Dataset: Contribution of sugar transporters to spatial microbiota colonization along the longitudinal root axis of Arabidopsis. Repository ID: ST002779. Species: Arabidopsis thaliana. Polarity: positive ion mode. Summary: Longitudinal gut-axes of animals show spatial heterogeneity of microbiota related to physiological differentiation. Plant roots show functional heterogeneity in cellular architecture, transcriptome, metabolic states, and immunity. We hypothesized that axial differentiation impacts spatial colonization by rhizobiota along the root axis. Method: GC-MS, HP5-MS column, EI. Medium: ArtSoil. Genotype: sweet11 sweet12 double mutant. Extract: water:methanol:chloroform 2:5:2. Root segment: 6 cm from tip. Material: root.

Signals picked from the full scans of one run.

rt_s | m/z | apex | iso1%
576 | 278.1 | 5.2e4 | 25
576 | 306.1 | 3.3e4 | 29
579 | 156.1 | 7.3e4 | 16
583 | 141.1 | 2.4e4 | 12
589 | 117.1 | 2.8e4 | 14
590 | 201.1 | 2.3e4 | 18
594 | 218.1 | 3.1e5 | -
594 | 219.1 | 2.9e5 | 24
594 | 73.1 | 2.4e5 | 10
594 | 117.1 | 1.5e5 | 12
594 | 291.1 | 1.2e5 | -
594 | 292.1 | 7.9e4 | -
594 | 101.1 | 6.9e4 | 15
594 | 128.1 | 3.8e4 | -
594 | 100.1 | 3.5e4 | -
594 | 129.0 | 3.3e4 | -
594 | 293.1 | 2.8e4 | 32
594 | 203.1 | 2.4e4 | -
594 | 202.1 | 2.4e4 | -
594 | 130.0 | 2.3e4 | -
594 | 131.0 | 2.3e4 | -
594 | 320.1 | 2.3e4 | 33
594 | 133.0 | 2.0e4 | -
595 | 71.1 | 1.2e5 | 11
595 | 85.1 | 8.7e4 | 12
595 | 99.1 | 2.5e4 | -
595 | 70.1 | 2.3e4 | -
600 | 221.1 | 7.2e4 | 23
600 | 281.0 | 2.5e4 | 30
602 | 201.1 | 2.8e4 | 18
613 | 160.1 | 3.3e4 | 14
624 | 218.1 | 3.2e4 | 25
628 | 243.1 | 2.1e4 | 21
647 | 155.1 | 3.5e4 | 15
654 | 281.0 | 7.1e4 | 30
654 | 327.0 | 2.7e4 | 30
654 | 415.1 | 2.3e4 | 42
655 | 71.1 | 2.0e4 | -
655 | 147.1 | 2.8e5 | 16
655 | 73.1 | 2.3e5 | 9
655 | 189.1 | 4.7e4 | -
655 | 190.1 | 4.0e4 | -
655 | 133.0 | 3.5e4 | -
655 | 175.0 | 2.5e4 | 18
656 | 233.1 | 1.1e5 | 20
656 | 245.1 | 5.9e4 | 22
656 | 191.1 | 3.0e4 | -
656 | 335.1 | 2.5e4 | 30
656 | 307.1 | 1.9e4 | 30
662 | 73.1 | 5.7e4 | 10
662 | 117.1 | 3.4e4 | 15
662 | 116.1 | 2.2e4 | -
667 | 159.1 | 1.3e5 | 16
667 | 73.1 | 8.7e4 | 11
667 | 155.1 | 7.5e4 | 13
667 | 83.1 | 7.2e4 | 8
667 | 97.1 | 6.6e4 | 9
667 | 75.0 | 5.3e4 | -
667 | 215.1 | 4.2e4 | -
667 | 143.0 | 4.0e4 | 15
667 | 69.1 | 3.1e4 | -
667 | 117.0 | 2.8e4 | 12
667 | 216.1 | 4.8e4 | 25
667 | 245.1 | 4.3e4 | 23
667 | 139.1 | 2.7e4 | 12
669 | 174.1 | 2.3e4 | -
674 | 176.1 | 5.7e4 | 15
674 | 128.1 | 2.3e4 | -
674 | 217.1 | 3.6e4 | -
675 | 232.1 | 4.4e5 | 21
675 | 218.1 | 8.3e4 | -
675 | 100.1 | 6.0e4 | 14
675 | 202.1 | 3.7e4 | 21
675 | 188.1 | 3.5e4 | -
675 | 117.0 | 1.9e4 | 16
675 | 73.1 | 2.4e5 | 10
676 | 156.1 | 7.0e5 | 13
676 | 258.1 | 8.0e4 | 24
676 | 230.1 | 6.1e4 | 22
677 | 84.0 | 3.1e4 | -
680 | 174.1 | 3.9e5 | 18
680 | 73.1 | 9.4e4 | -
680 | 86.0 | 2.5e4 | -
680 | 216.1 | 2.0e4 | 25
680 | 304.1 | 1.3e5 | 29
683 | 173.1 | 5.1e4 | -
683 | 97.1 | 3.5e4 | 10
683 | 117.0 | 2.5e4 | 13
683 | 229.1 | 1.9e4 | 23
683 | 155.1 | 3.9e4 | -
684 | 314.1 | 2.5e4 | 29
688 | 263.2 | 6.3e5 | 23
688 | 73.1 | 1.1e5 | 10
688 | 278.2 | 1.0e5 | 25
697 | 221.1 | 5.2e4 | 24
701 | 217.1 | 2.7e4 | 24
707 | 363.1 | 2.2e4 | 20
707 | 383.2 | 2.4e4 | 28
708 | 148.1 | 2.1e5 | 15
708 | 174.1 | 9.4e4 | 14
715 | 159.1 | 2.9e4 | 14
722 | 342.1 | 3.7e4 | 32
722 | 239.0 | 2.6e4 | 22
731 | 73.1 | 1.2e5 | 11
731 | 156.1 | 5.5e4 | 17
731 | 84.0 | 2.2e4 | -
731 | 246.1 | 3.9e5 | 23
731 | 128.1 | 7.7e4 | -
731 | 230.1 | 4.0e4 | 24
731 | 348.2 | 3.1e4 | 33
731 | 218.1 | 1.9e4 | 26
736 | 218.1 | 4.7e4 | 22
736 | 192.1 | 3.2e4 | -
740 | 188.1 | 3.9e4 | 22
750 | 221.1 | 3.4e4 | 25
750 | 355.1 | 9.7e4 | 35
750 | 281.0 | 2.9e4 | 27
750 | 401.0 | 2.4e4 | 39
760 | 100.0 | 2.5e4 | -
760 | 73.1 | 1.7e5 | -
760 | 231.1 | 1.4e5 | 22
760 | 116.1 | 1.4e5 | -
760 | 132.1 | 7.6e4 | -
760 | 188.1 | 7.2e4 | 24
760 | 141.1 | 6.0e4 | 19
760 | 218.1 | 3.2e4 | 22
760 | 131.0 | 3.2e4 | -
760 | 202.0 | 2.6e4 | -
760 | 117.1 | 2.5e4 | -
760 | 258.1 | 2.4e4 | 27
760 | 74.1 | 2.3e4 | -
760 | 133.0 | 2.0e4 | -
771 | 173.1 | 4.5e4 | 15
771 | 156.1 | 2.8e4 | -
771 | 155.1 | 2.3e4 | -
774 | 268.1 | 3.1e4 | 22
774 | 199.1 | 7.6e4 | 17
775 | 277.2 | 2.5e4 | 27
778 | 156.1 | 3.5e4 | 21
778 | 84.1 | 4.9e4 | -
781 | 100.1 | 3.9e4 | -
782 | 217.1 | 1.1e5 | 22
782 | 204.1 | 1.1e5 | 22
782 | 73.1 | 1.0e5 | 10
782 | 333.2 | 2.8e4 | 36
782 | 129.0 | 2.0e4 | -
782 | 191.1 | 2.1e4 | 18
783 | 260.1 | 2.6e4 | 27
785 | 221.1 | 3.7e4 | 25
795 | 147.1 | 3.4e5 | 16
795 | 73.1 | 2.6e5 | 12
795 | 227.1 | 1.7e5 | 25
795 | 203.1 | 1.3e5 | -
795 | 319.1 | 1.3e5 | 29
795 | 205.1 | 1.2e5 | 21
795 | 156.1 | 7.9e4 | -
795 | 317.2 | 7.0e4 | 31
795 | 218.1 | 6.7e4 | -
795 | 204.1 | 6.3e4 | -
795 | 189.0 | 5.0e4 | -
795 | 216.1 | 2.9e4 | -
795 | 133.0 | 2.7e4 | -
795 | 131.0 | 2.7e4 | -
795 | 126.0 | 2.5e4 | -
795 | 157.0 | 2.0e4 | -
795 | 188.1 | 2.0e4 | -
796 | 217.1 | 2.3e5 | -
796 | 103.0 | 8.5e4 | 12
796 | 129.0 | 7.3e4 | -
796 | 307.1 | 7.0e4 | 29
796 | 117.0 | 3.7e4 | -
796 | 219.1 | 2.6e4 | 19
796 | 191.1 | 2.3e4 | 20
796 | 243.1 | 2.1e4 | -
796 | 277.1 | 2.0e4 | 32
796 | 128.0 | 1.3e5 | -
796 | 130.0 | 3.2e4 | -
796 | 155.0 | 2.1e5 | -
796 | 171.0 | 7.3e4 | 17
796 | 101.0 | 4.6e4 | -
796 | 127.0 | 3.3e4 | -
796 | 77.0 | 3.1e4 | -
796 | 102.0 | 2.3e4 | -
796 | 186.1 | 2.1e5 | 14
796 | 146.1 | 6.1e4 | -
806 | 117.0 | 2.0e4 | 17
811 | 217.1 | 4.1e4 | -
811 | 333.1 | 2.4e4 | 36
811 | 292.1 | 2.3e4 | 30
811 | 205.1 | 3.6e4 | 21
812 | 299.1 | 4.7e4 | 25
812 | 357.1 | 4.7e4 | 28
813 | 156.1 | 6.8e5 | 15
813 | 245.1 | 2.2e5 | 23
813 | 131.0 | 5.5e4 | -
813 | 128.1 | 5.2e4 | -
813 | 145.1 | 3.4e4 | -
813 | 114.1 | 2.7e4 | -
813 | 100.0 | 2.6e4 | -
813 | 362.2 | 2.3e4 | 27
